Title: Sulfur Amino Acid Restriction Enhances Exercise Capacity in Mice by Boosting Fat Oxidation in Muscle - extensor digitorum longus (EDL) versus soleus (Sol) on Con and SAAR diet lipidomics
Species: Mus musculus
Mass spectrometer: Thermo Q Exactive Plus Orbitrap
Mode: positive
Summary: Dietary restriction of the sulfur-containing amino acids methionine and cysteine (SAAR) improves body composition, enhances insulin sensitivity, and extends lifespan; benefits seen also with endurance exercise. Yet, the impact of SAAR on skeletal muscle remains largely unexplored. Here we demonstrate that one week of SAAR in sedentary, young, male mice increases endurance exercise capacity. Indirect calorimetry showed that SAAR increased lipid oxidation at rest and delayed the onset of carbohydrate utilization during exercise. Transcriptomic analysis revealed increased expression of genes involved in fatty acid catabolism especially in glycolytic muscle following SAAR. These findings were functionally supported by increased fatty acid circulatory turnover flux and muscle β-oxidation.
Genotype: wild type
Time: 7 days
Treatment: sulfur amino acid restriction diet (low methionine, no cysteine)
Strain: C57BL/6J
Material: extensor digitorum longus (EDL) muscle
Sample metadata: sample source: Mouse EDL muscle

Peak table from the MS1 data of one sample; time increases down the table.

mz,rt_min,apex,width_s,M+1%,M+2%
410.339,12.46,8.2e5,8,26,-
838.559,12.46,8.0e5,11,-,-
636.629,12.46,7.5e5,14,-,-
776.714,12.46,7.2e5,60,-,-
549.524,12.46,5.7e5,15,42,-
501.464,12.46,4.6e5,11,-,-
884.543,12.46,3.9e5,17,62,23
834.528,12.46,3.7e5,23,-,-
451.451,12.46,2.9e5,14,32,-
844.509,12.46,2.5e5,10,43,-
623.503,12.46,2.3e5,17,46,-
622.613,12.49,5.6e5,15,46,-
835.559,12.49,3.6e5,8,39,-
650.645,12.49,3.2e5,14,60,-
822.527,12.49,2.9e5,14,47,-
443.388,12.51,1.3e6,49,-,-
445.367,12.51,4.1e5,16,30,-
530.493,12.51,4.1e5,38,41,-
516.477,12.51,4.1e5,46,38,-
826.537,12.51,3.3e5,11,52,-
542.493,12.51,3.3e5,64,-,-
716.522,12.51,2.3e5,20,45,-
383.352,12.51,2.1e5,13,-,-
495.513,12.51,2.0e5,11,-,-
980.646,12.53,1.3e6,10,60,20
832.549,12.53,2.2e5,10,42,-
354.373,12.56,2.6e5,10,-,-
419.388,12.56,2.5e5,89,-,-
726.504,12.58,1.4e6,13,39,-
740.543,12.58,2.4e5,10,-,-
551.503,12.58,2.4e5,10,-,-
663.640,12.61,8.9e5,14,42,-
950.635,12.61,2.9e5,8,57,-
428.373,12.61,2.8e5,13,-,-
824.520,12.61,2.1e5,13,69,-
689.559,12.63,1.3e6,10,42,11
865.570,12.63,3.4e5,11,54,-
939.595,12.65,7.1e5,10,58,22
764.537,12.65,5.8e5,11,50,-
682.460,12.65,5.2e5,10,45,-
472.399,12.65,5.1e5,14,26,-
738.522,12.65,5.0e5,11,42,-
665.433,12.65,3.7e5,10,49,-
676.303,12.65,3.1e5,10,-,-
955.569,12.65,2.1e5,8,53,-
423.362,12.68,4.9e5,27,34,-
752.537,12.68,4.6e5,13,-,-
782.713,12.70,1.2e6,14,51,-
647.422,12.70,1.0e6,13,44,12
383.330,12.70,7.4e5,28,27,-
353.341,12.70,4.7e5,11,21,-
705.589,12.70,3.1e5,15,52,-
624.592,12.70,2.8e5,25,36,-
719.569,12.72,1.6e6,10,45,10
770.713,12.72,1.0e6,14,51,-
395.388,12.72,5.2e5,38,-,-
728.666,12.72,4.7e5,14,43,-
444.391,12.72,4.3e5,52,-,-
506.363,12.72,3.9e5,10,36,-
412.342,12.72,2.6e5,8,-,-
793.549,12.72,2.2e5,10,47,-
577.519,12.75,1.6e6,10,41,-
411.362,12.75,1.3e6,11,29,-
522.597,12.75,1.2e6,10,39,-
780.531,12.75,1.0e6,6,46,-
749.532,12.75,7.3e5,8,39,-
771.514,12.75,5.2e5,10,44,-
790.537,12.75,4.5e5,25,43,-
431.352,12.75,2.6e5,8,-,-
698.455,12.77,1.9e6,10,45,11
681.428,12.77,1.1e6,10,43,11
754.518,12.77,6.9e5,8,48,-
798.543,12.77,4.7e5,10,57,23
433.331,12.77,3.4e5,24,33,-
726.485,12.77,3.0e5,10,44,-
561.560,12.77,2.6e5,10,42,-
750.504,12.77,2.5e5,11,-,-
703.410,12.77,2.0e5,7,-,-
692.522,12.79,1.4e6,11,42,9
671.608,12.79,6.0e5,11,42,-
374.305,12.79,6.0e5,10,32,-
431.388,12.79,3.1e5,77,-,-
769.535,12.79,3.0e5,10,-,-
802.734,12.82,1.0e6,44,-,-
797.687,12.82,5.3e5,39,55,-
413.362,12.82,2.7e5,11,-,-
761.696,12.82,2.2e5,39,-,-
674.287,12.82,2.2e5,7,-,-
340.357,12.84,1.7e6,11,26,-
742.538,12.84,6.5e5,15,49,-
911.565,12.84,6.1e5,11,48,-
933.546,12.84,4.6e5,10,53,-
742.481,12.84,2.5e5,11,-,-
517.344,12.84,2.4e5,10,-,-
880.590,12.84,2.2e5,10,51,-
823.559,12.84,2.2e5,8,66,-
909.546,12.86,5.6e5,13,58,-
760.490,12.86,4.0e5,13,52,-
428.373,12.86,2.0e5,8,-,-
781.546,12.89,1.7e6,6,-,-
887.564,12.89,1.3e6,11,60,16
627.534,12.89,1.1e6,10,45,13
852.554,12.89,8.9e5,10,58,19
651.535,12.89,5.1e5,15,57,-
791.706,12.89,3.2e5,38,45,-
816.492,12.89,3.2e5,8,45,-
752.520,12.91,1.9e6,18,46,-
594.581,12.91,3.1e5,31,41,-
584.524,12.91,2.8e5,14,34,-
850.535,12.93,6.7e5,14,52,-
385.346,12.93,4.4e5,25,28,-
776.520,12.96,1.2e6,11,43,-
649.401,12.96,7.2e5,10,57,-
445.403,12.96,4.5e5,83,38,-
666.427,12.96,2.8e5,10,56,-
387.362,12.96,2.1e5,57,-,-
768.532,12.98,1.7e6,17,50,15
366.372,12.98,1.4e6,10,27,-
782.546,12.98,1.3e6,10,51,17
812.558,12.98,8.5e5,10,51,20
679.448,12.98,7.8e5,10,48,-
752.537,12.98,5.1e5,8,54,-
665.597,12.98,5.0e5,63,-,-
409.403,12.98,5.0e5,38,-,-
753.496,12.98,4.8e5,11,-,-
791.511,12.98,4.7e5,10,53,-
355.320,12.98,3.9e5,10,-,-
717.425,12.98,3.6e5,10,45,-
777.497,12.98,2.9e5,10,-,-
784.527,12.98,2.8e5,10,67,-
788.543,12.98,2.6e5,13,50,-
724.507,12.98,2.3e5,8,63,-
397.330,12.98,2.1e5,10,-,-
419.315,13.00,1.8e6,52,27,-
740.500,13.00,9.2e5,11,49,13
369.336,13.00,8.6e5,8,26,-
517.388,13.00,3.5e5,8,-,-
750.562,13.00,2.2e5,11,-,-
429.372,13.03,1.7e6,10,29,-
858.524,13.03,1.5e6,10,46,17
816.553,13.03,9.7e5,8,46,14
418.331,13.03,5.8e5,8,27,-
880.507,13.03,3.4e5,7,-,-
407.351,13.03,3.4e5,8,-,-
493.388,13.03,2.1e5,10,-,-
676.303,13.05,4.3e5,8,-,-
930.606,13.05,4.1e5,11,63,-
812.541,13.05,2.9e5,10,57,-
792.574,13.05,2.2e5,13,48,-
447.359,13.05,2.2e5,10,-,-
489.393,13.05,2.2e5,14,-,-
740.519,13.07,3.0e5,8,37,-
782.771,13.10,7.1e5,13,60,-
766.777,13.10,6.6e5,13,60,22
647.643,13.10,5.0e5,10,43,-
710.712,13.10,4.8e5,11,53,-
644.467,13.10,4.4e5,11,55,-
610.576,13.10,2.5e5,17,45,-
723.708,13.12,5.6e5,11,63,-
862.606,13.12,3.4e5,10,44,-
921.668,13.12,2.5e5,10,59,-
805.287,13.12,2.4e5,14,-,-
810.505,13.14,7.7e5,11,51,-
842.508,13.14,4.9e5,12,47,-
803.827,13.14,3.3e5,10,53,-
524.540,13.14,2.5e5,12,-,-
837.573,13.16,6.1e5,10,52,-
851.590,13.16,3.9e5,10,44,-
834.563,13.16,3.0e5,11,56,-
808.486,13.16,2.8e5,12,62,-
906.606,13.19,2.9e5,10,58,-
688.491,13.19,2.6e5,15,-,-
507.513,13.19,2.0e5,12,-,-
767.676,13.21,1.1e6,12,48,14
781.692,13.21,9.3e5,12,47,19
744.697,13.21,7.7e5,17,56,23
723.579,13.21,6.7e5,11,58,-
830.733,13.21,5.8e5,12,54,-
844.748,13.21,5.0e5,12,54,19
386.341,13.21,4.2e5,10,33,-
658.483,13.21,3.1e5,7,-,-
686.199,13.21,2.4e5,10,53,-
858.764,13.21,2.1e5,8,63,-
447.346,13.23,1.0e6,42,-,-
384.325,13.23,1.0e6,14,24,-
716.665,13.23,5.4e5,11,44,-
411.382,13.23,5.0e5,10,24,-
638.607,13.23,3.9e5,11,42,-
795.707,13.23,3.0e5,8,51,-
534.407,13.23,2.6e5,10,-,-
428.409,13.23,2.4e5,14,-,-
839.562,13.23,2.3e5,29,-,-
553.389,13.26,1.4e6,10,37,-
630.512,13.26,1.3e6,11,41,-
867.585,13.26,9.6e5,10,55,15
618.512,13.26,8.3e5,11,38,-
604.496,13.26,7.5e5,11,35,-
576.465,13.26,4.8e5,10,30,-
850.557,13.26,3.3e5,17,56,-
632.528,13.26,3.3e5,11,37,-
